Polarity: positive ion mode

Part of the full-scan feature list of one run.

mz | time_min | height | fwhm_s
114.972 | 7.10 | 1.3e1 | 13
111.983 | 7.11 | 2.7e1 | 4
182.980 | 7.11 | 1.8e1 | 5
137.984 | 7.11 | 6.1e0 | 2
145.930 | 7.13 | 1.0e1 | 3
158.009 | 7.15 | 1.4e1 | 6
110.021 | 7.15 | 2.2e1 | 4
196.139 | 7.15 | 1.3e1 | 4
142.966 | 7.15 | 1.1e1 | 4
163.038 | 7.15 | 9.4e0 | 5
133.101 | 7.15 | 8.1e0 | 6
360.274 | 7.17 | 2.6e1 | 3
711.381 | 7.18 | 4.3e1 | 2
149.137 | 7.18 | 2.5e1 | 5
177.129 | 7.18 | 2.4e1 | 3
169.977 | 7.20 | 2.1e1 | 9
208.945 | 7.20 | 6.1e0 | 4
140.967 | 7.21 | 6.1e0 | 4
182.987 | 7.22 | 2.0e1 | 5
102.090 | 7.22 | 1.4e1 | 6
111.524 | 7.25 | 1.3e1 | 4
111.987 | 7.26 | 3.3e1 | 9
102.094 | 7.26 | 2.3e1 | 20
139.992 | 7.26 | 1.6e1 | 4
156.967 | 7.26 | 9.9e0 | 4
137.986 | 7.26 | 7.9e0 | 3
153.982 | 7.26 | 6.5e0 | 3
130.009 | 7.27 | 8.4e0 | 5
139.028 | 7.27 | 8.2e0 | 2
143.967 | 7.29 | 1.7e1 | 8
303.885 | 7.29 | 1.0e1 | 3
102.022 | 7.30 | 8.1e0 | 5
176.963 | 7.30 | 6.5e0 | 4
154.994 | 7.31 | 2.7e1 | 9
199.992 | 7.31 | 8.2e0 | 3
117.938 | 7.31 | 7.4e0 | 4
186.960 | 7.33 | 5.2e1 | 19
182.983 | 7.33 | 2.0e1 | 8
110.521 | 7.36 | 6.1e0 | 9
115.971 | 7.37 | 2.1e1 | 6
303.884 | 7.37 | 1.4e1 | 3
113.015 | 7.37 | 1.1e1 | 6
126.959 | 7.37 | 9.1e0 | 4
130.007 | 7.37 | 8.1e0 | 3
201.007 | 7.38 | 2.0e1 | 6
139.991 | 7.38 | 1.7e1 | 4
114.975 | 7.39 | 1.1e1 | 11
185.978 | 7.39 | 6.4e0 | 4
115.966 | 7.41 | 2.3e1 | 26
112.962 | 7.41 | 1.7e1 | 6
171.997 | 7.41 | 1.6e1 | 14
144.981 | 7.41 | 6.1e0 | 2
114.968 | 7.44 | 1.5e1 | 9
143.958 | 7.45 | 1.1e1 | 4
156.968 | 7.46 | 1.5e1 | 6
154.996 | 7.47 | 3.3e1 | 3
102.091 | 7.48 | 1.7e1 | 6
111.983 | 7.49 | 2.5e1 | 7
186.962 | 7.50 | 4.9e1 | 8
158.005 | 7.50 | 1.6e1 | 6
102.015 | 7.52 | 8.1e0 | 7
130.006 | 7.52 | 8.1e0 | 3
156.989 | 7.53 | 7.1e0 | 4
165.130 | 7.53 | 3.3e1 | 2
143.961 | 7.54 | 1.3e1 | 5
112.519 | 7.54 | 8.1e0 | 5
147.119 | 7.55 | 2.2e1 | 6
145.935 | 7.55 | 1.8e1 | 11
117.938 | 7.55 | 8.1e0 | 3
182.987 | 7.56 | 2.5e1 | 5
113.020 | 7.56 | 1.0e1 | 10
185.990 | 7.57 | 1.3e1 | 4
715.419 | 7.59 | 3.9e1 | 6
715.406 | 7.59 | 4.2e1 | 4
385.169 | 7.59 | 3.7e1 | 7
149.134 | 7.60 | 4.8e1 | 5
159.116 | 7.60 | 1.7e1 | 5
241.892 | 7.61 | 1.7e1 | 8
696.388 | 7.61 | 6.1e0 | 4
110.521 | 7.61 | 6.1e0 | 5
353.238 | 7.62 | 5.7e1 | 4
387.166 | 7.62 | 3.3e1 | 4
362.295 | 7.62 | 1.6e1 | 4
155.983 | 7.63 | 8.1e0 | 4
384.175 | 7.63 | 6.2e0 | 5
598.337 | 7.64 | 1.5e1 | 4
105.069 | 7.64 | 8.1e0 | 3
154.999 | 7.65 | 2.5e1 | 5
102.094 | 7.65 | 1.6e1 | 5
112.520 | 7.65 | 1.1e1 | 7
145.930 | 7.67 | 1.5e1 | 3
280.103 | 7.68 | 1.8e1 | 4
143.964 | 7.69 | 1.3e1 | 6
269.088 | 7.70 | 5.4e1 | 7
121.108 | 7.70 | 1.3e1 | 3
185.987 | 7.70 | 1.1e1 | 3
113.016 | 7.70 | 8.1e0 | 4
139.024 | 7.70 | 6.1e0 | 4
137.123 | 7.70 | 6.1e0 | 5
271.089 | 7.70 | 4.2e1 | 5
273.082 | 7.70 | 1.6e1 | 4
153.984 | 7.70 | 9.1e0 | 4
482.246 | 7.71 | 5.2e1 | 6
197.158 | 7.71 | 5.0e1 | 6
123.083 | 7.71 | 8.0e0 | 6
197.152 | 7.72 | 5.3e1 | 4
171.995 | 7.72 | 1.6e1 | 7
369.013 | 7.72 | 1.0e1 | 4
135.120 | 7.73 | 1.4e1 | 2
117.965 | 7.73 | 8.1e0 | 4
111.521 | 7.75 | 1.4e1 | 7
186.960 | 7.77 | 4.7e1 | 13
110.017 | 7.77 | 2.6e1 | 5
169.982 | 7.77 | 1.9e1 | 5
201.013 | 7.79 | 1.8e1 | 5
258.889 | 7.79 | 1.3e1 | 12
176.974 | 7.79 | 7.1e0 | 3
185.981 | 7.80 | 9.1e0 | 4
184.989 | 7.81 | 1.6e1 | 7
112.961 | 7.82 | 1.9e1 | 3
114.973 | 7.83 | 1.4e1 | 17
159.965 | 7.84 | 1.5e1 | 5
139.021 | 7.85 | 6.1e0 | 4
115.968 | 7.86 | 2.7e1 | 3
100.509 | 7.86 | 2.4e1 | 18
110.525 | 7.87 | 7.1e0 | 8
171.997 | 7.88 | 1.6e1 | 5
169.975 | 7.89 | 1.8e1 | 6
111.521 | 7.90 | 1.4e1 | 5
283.238 | 7.91 | 7.1e0 | 4
148.982 | 7.91 | 6.1e0 | 2
186.965 | 7.92 | 4.9e1 | 6
259.906 | 7.92 | 6.1e0 | 4
140.995 | 7.92 | 9.1e0 | 4
139.963 | 7.92 | 8.6e0 | 5
155.001 | 7.93 | 2.7e1 | 5
169.986 | 7.93 | 1.9e1 | 7
145.930 | 7.93 | 1.4e1 | 4
113.018 | 7.93 | 1.1e1 | 7
114.976 | 7.94 | 1.6e1 | 7
679.265 | 7.94 | 6.1e0 | 3
110.018 | 7.97 | 3.0e1 | 5
169.979 | 7.98 | 2.0e1 | 7
531.316 | 7.98 | 1.0e1 | 4
549.316 | 7.99 | 4.3e1 | 9
102.094 | 8.00 | 2.3e1 | 5
142.998 | 8.00 | 8.0e0 | 5
321.904 | 8.00 | 6.3e0 | 4
111.986 | 8.01 | 2.8e1 | 15
111.521 | 8.01 | 1.8e1 | 19
117.936 | 8.02 | 9.1e0 | 7
171.995 | 8.03 | 1.7e1 | 9
143.958 | 8.04 | 1.6e1 | 5
282.908 | 8.05 | 6.1e0 | 3
241.889 | 8.06 | 2.0e1 | 2
201.008 | 8.07 | 1.9e1 | 4
100.017 | 8.08 | 8.1e0 | 6
101.069 | 8.08 | 6.9e0 | 5
115.969 | 8.08 | 2.0e1 | 5
258.891 | 8.09 | 1.2e1 | 3
149.956 | 8.09 | 9.1e0 | 6
102.026 | 8.09 | 6.9e0 | 5
139.989 | 8.10 | 1.9e1 | 5
110.523 | 8.10 | 6.1e0 | 12
145.937 | 8.11 | 1.5e1 | 8
155.001 | 8.12 | 2.9e1 | 5
143.967 | 8.12 | 2.0e1 | 6
114.971 | 8.13 | 1.1e1 | 8
154.994 | 8.14 | 2.5e1 | 3
102.091 | 8.14 | 1.6e1 | 7
149.026 | 8.15 | 1.0e1 | 4
159.964 | 8.16 | 1.8e1 | 9
201.010 | 8.16 | 1.6e1 | 2
241.890 | 8.16 | 1.3e1 | 4
113.015 | 8.19 | 1.0e1 | 4
137.987 | 8.19 | 6.1e0 | 3
140.995 | 8.19 | 6.1e0 | 3
117.959 | 8.21 | 1.3e1 | 5
154.999 | 8.22 | 2.6e1 | 4
112.959 | 8.23 | 1.9e1 | 6
171.994 | 8.23 | 1.4e1 | 3
303.884 | 8.24 | 1.3e1 | 8
147.973 | 8.24 | 9.1e0 | 3
130.007 | 8.25 | 7.1e0 | 5
112.964 | 8.26 | 1.6e1 | 8
102.016 | 8.28 | 9.4e0 | 5
153.982 | 8.29 | 7.5e0 | 4
169.980 | 8.30 | 2.1e1 | 23
241.888 | 8.30 | 1.9e1 | 8
185.986 | 8.30 | 1.0e1 | 4
126.959 | 8.30 | 8.2e0 | 10
199.988 | 8.30 | 6.2e0 | 4
259.893 | 8.30 | 6.1e0 | 3
139.983 | 8.31 | 2.4e1 | 5
258.881 | 8.33 | 1.0e1 | 4
228.201 | 8.34 | 3.4e1 | 6
182.984 | 8.34 | 2.6e1 | 12
201.012 | 8.34 | 1.6e1 | 2
111.523 | 8.34 | 1.6e1 | 8
158.009 | 8.34 | 1.3e1 | 5
159.970 | 8.36 | 1.8e1 | 6
259.890 | 8.36 | 6.1e0 | 5
102.093 | 8.38 | 1.6e1 | 17
258.897 | 8.38 | 1.5e1 | 4
139.994 | 8.41 | 2.2e1 | 5
154.992 | 8.42 | 2.5e1 | 6
114.972 | 8.42 | 1.5e1 | 7
129.952 | 8.42 | 7.1e0 | 4
171.149 | 8.42 | 7.1e0 | 5
111.984 | 8.43 | 3.1e1 | 15
112.961 | 8.43 | 1.6e1 | 5
117.937 | 8.43 | 9.9e0 | 8
100.510 | 8.44 | 2.6e1 | 39
145.927 | 8.45 | 1.4e1 | 4
184.985 | 8.47 | 1.5e1 | 6
156.970 | 8.47 | 1.3e1 | 9
113.015 | 8.47 | 6.2e0 | 4
171.995 | 8.48 | 1.8e1 | 9
102.095 | 8.49 | 1.5e1 | 3
186.958 | 8.50 | 4.8e1 | 4
145.935 | 8.51 | 2.0e1 | 4
112.516 | 8.51 | 8.1e0 | 4
142.967 | 8.52 | 1.4e1 | 4
117.962 | 8.52 | 1.1e1 | 6
113.019 | 8.52 | 1.0e1 | 4
101.072 | 8.52 | 7.9e0 | 9
111.987 | 8.53 | 2.8e1 | 6
158.006 | 8.55 | 1.4e1 | 4
114.973 | 8.56 | 1.3e1 | 5
187.958 | 8.57 | 1.0e1 | 7
100.010 | 8.58 | 8.1e0 | 3
139.019 | 8.58 | 6.8e0 | 3
111.520 | 8.59 | 1.7e1 | 13
115.968 | 8.61 | 2.6e1 | 35
142.962 | 8.61 | 1.1e1 | 3
112.523 | 8.62 | 7.1e0 | 4
158.002 | 8.64 | 1.7e1 | 7
171.995 | 8.64 | 1.3e1 | 4
110.519 | 8.64 | 8.1e0 | 6
100.015 | 8.65 | 7.1e0 | 3
102.094 | 8.67 | 1.4e1 | 5
142.970 | 8.67 | 1.1e1 | 4
117.936 | 8.68 | 8.1e0 | 4
111.983 | 8.68 | 2.8e1 | 11
153.980 | 8.68 | 8.4e0 | 3
236.937 | 8.68 | 6.1e0 | 4
258.888 | 8.69 | 1.8e1 | 4
201.009 | 8.69 | 1.7e1 | 8
113.018 | 8.69 | 1.2e1 | 3
100.011 | 8.69 | 7.1e0 | 8
102.101 | 8.70 | 1.1e1 | 5
143.963 | 8.71 | 1.8e1 | 6
184.990 | 8.71 | 1.5e1 | 7
117.960 | 8.71 | 1.0e1 | 6
303.891 | 8.73 | 1.3e1 | 6
112.959 | 8.74 | 1.7e1 | 8
236.942 | 8.74 | 1.0e1 | 6
130.010 | 8.76 | 1.1e1 | 4
199.991 | 8.76 | 7.4e0 | 3
139.987 | 8.79 | 2.4e1 | 4
144.985 | 8.79 | 6.1e0 | 4
140.994 | 8.80 | 1.1e1 | 5
241.886 | 8.81 | 2.1e1 | 5
114.970 | 8.81 | 1.5e1 | 4
243.894 | 8.81 | 7.1e0 | 4
153.992 | 8.82 | 7.1e0 | 3
100.507 | 8.83 | 2.2e1 | 3
102.095 | 8.84 | 1.6e1 | 7
113.017 | 8.84 | 1.3e1 | 10
112.517 | 8.84 | 1.1e1 | 6
155.003 | 8.86 | 3.0e1 | 6
100.012 | 8.86 | 1.0e1 | 3
275.884 | 8.86 | 6.1e0 | 4
183.991 | 8.87 | 6.9e0 | 6
128.957 | 8.88 | 5.1e1 | 4
174.958 | 8.89 | 6.1e0 | 3
111.985 | 8.91 | 2.7e1 | 16
102.014 | 8.91 | 7.8e0 | 4
100.009 | 8.91 | 7.1e0 | 7
111.521 | 8.92 | 1.8e1 | 14
138.986 | 8.94 | 8.1e0 | 6
156.973 | 8.95 | 1.3e1 | 6
184.990 | 8.97 | 2.0e1 | 4
145.930 | 8.97 | 1.2e1 | 3
138.986 | 8.98 | 8.1e0 | 6
142.992 | 8.99 | 6.7e0 | 7
139.987 | 9.02 | 2.8e1 | 3
112.956 | 9.02 | 1.3e1 | 5
236.947 | 9.02 | 8.3e0 | 3
102.093 | 9.04 | 2.0e1 | 8
169.980 | 9.04 | 1.8e1 | 21
303.888 | 9.04 | 1.6e1 | 5
159.966 | 9.05 | 1.4e1 | 6
110.519 | 9.05 | 8.1e0 | 4
112.521 | 9.06 | 1.2e1 | 4
433.250 | 9.07 | 4.5e1 | 3
110.019 | 9.07 | 3.4e1 | 26
204.973 | 9.07 | 7.1e0 | 6
475.266 | 9.07 | 1.4e1 | 3
101.069 | 9.07 | 9.1e0 | 2
143.961 | 9.09 | 1.1e1 | 7
130.011 | 9.09 | 8.1e0 | 5
446.256 | 9.09 | 7.1e0 | 6
487.105 | 9.10 | 2.2e1 | 8
111.525 | 9.10 | 1.9e1 | 4
425.146 | 9.10 | 1.7e1 | 5
126.958 | 9.10 | 7.1e0 | 3
419.226 | 9.11 | 3.4e1 | 5
404.214 | 9.12 | 4.6e1 | 11
267.133 | 9.12 | 3.5e1 | 7
426.147 | 9.12 | 8.1e0 | 7
137.972 | 9.12 | 6.2e0 | 5
474.250 | 9.12 | 5.3e1 | 5
433.245 | 9.12 | 5.2e1 | 4
790.378 | 9.12 | 1.5e1 | 4
106.072 | 9.12 | 1.0e1 | 4
142.968 | 9.12 | 8.1e0 | 3
791.405 | 9.12 | 6.1e0 | 9
121.066 | 9.13 | 5.5e1 | 11
112.960 | 9.13 | 1.5e1 | 3
184.981 | 9.13 | 1.3e1 | 4
147.966 | 9.13 | 6.1e0 | 3
102.093 | 9.14 | 1.7e1 | 8
158.008 | 9.14 | 1.6e1 | 6
111.982 | 9.15 | 2.5e1 | 4
143.966 | 9.15 | 1.6e1 | 4
410.170 | 9.17 | 1.8e1 | 6
119.051 | 9.17 | 1.1e1 | 5
267.127 | 9.18 | 3.2e1 | 5
100.013 | 9.18 | 9.0e0 | 7
466.235 | 9.18 | 3.8e1 | 4
486.107 | 9.18 | 3.0e1 | 6
112.961 | 9.18 | 1.8e1 | 8
488.266 | 9.18 | 1.5e1 | 4
159.966 | 9.18 | 1.4e1 | 5
303.889 | 9.18 | 1.3e1 | 5
474.259 | 9.19 | 4.8e1 | 4
111.986 | 9.19 | 2.1e1 | 7
165.996 | 9.19 | 1.0e1 | 2
130.007 | 9.21 | 8.4e0 | 6
145.928 | 9.23 | 9.1e0 | 4
126.953 | 9.23 | 8.1e0 | 3
158.001 | 9.24 | 1.4e1 | 5
185.988 | 9.25 | 1.5e1 | 4
153.990 | 9.25 | 7.5e0 | 5
144.988 | 9.26 | 6.5e0 | 8
114.967 | 9.27 | 1.1e1 | 8
113.016 | 9.27 | 9.1e0 | 6
115.968 | 9.29 | 2.6e1 | 19
186.962 | 9.29 | 5.6e1 | 10
100.013 | 9.29 | 9.1e0 | 4
111.519 | 9.31 | 2.3e1 | 12
110.518 | 9.32 | 6.1e0 | 4
184.987 | 9.33 | 1.9e1 | 9
110.020 | 9.35 | 3.6e1 | 17
102.094 | 9.35 | 1.6e1 | 7
275.901 | 9.36 | 8.1e0 | 4
125.969 | 9.38 | 7.1e0 | 5
154.993 | 9.39 | 3.4e1 | 8
185.983 | 9.39 | 1.2e1 | 5
111.985 | 9.41 | 2.0e1 | 6
114.017 | 9.41 | 6.1e0 | 4
137.990 | 9.43 | 6.1e0 | 2
155.000 | 9.44 | 2.6e1 | 6
115.966 | 9.45 | 2.3e1 | 10
149.952 | 9.45 | 7.1e0 | 4
117.935 | 9.45 | 6.9e0 | 6
201.008 | 9.46 | 1.5e1 | 7
100.014 | 9.49 | 7.1e0 | 3
186.963 | 9.50 | 5.0e1 | 9
114.970 | 9.50 | 1.1e1 | 6
163.996 | 9.50 | 8.0e0 | 4
154.996 | 9.50 | 3.0e1 | 8
241.888 | 9.50 | 2.3e1 | 4
143.964 | 9.50 | 2.1e1 | 8
149.018 | 9.50 | 6.1e0 | 4
138.977 | 9.50 | 6.1e0 | 3
258.889 | 9.52 | 1.4e1 | 4
184.988 | 9.53 | 2.2e1 | 7
169.977 | 9.55 | 1.6e1 | 4
114.016 | 9.55 | 6.7e0 | 6
130.013 | 9.55 | 6.3e0 | 4
109.024 | 9.55 | 6.1e0 | 4
111.521 | 9.56 | 2.0e1 | 7
156.970 | 9.57 | 1.3e1 | 5
102.093 | 9.59 | 1.6e1 | 17
145.931 | 9.60 | 1.7e1 | 13
303.887 | 9.61 | 1.4e1 | 4
100.510 | 9.63 | 3.3e1 | 51
111.987 | 9.63 | 2.8e1 | 9
142.987 | 9.64 | 8.7e0 | 6
143.958 | 9.66 | 2.1e1 | 9
137.987 | 9.66 | 9.4e0 | 5
171.992 | 9.67 | 1.4e1 | 5
256.910 | 9.67 | 6.3e0 | 3
242.894 | 9.67 | 6.1e0 | 4
110.520 | 9.67 | 6.1e0 | 7
139.990 | 9.68 | 3.7e1 | 8
194.115 | 9.68 | 6.3e0 | 3
112.957 | 9.69 | 1.6e1 | 7
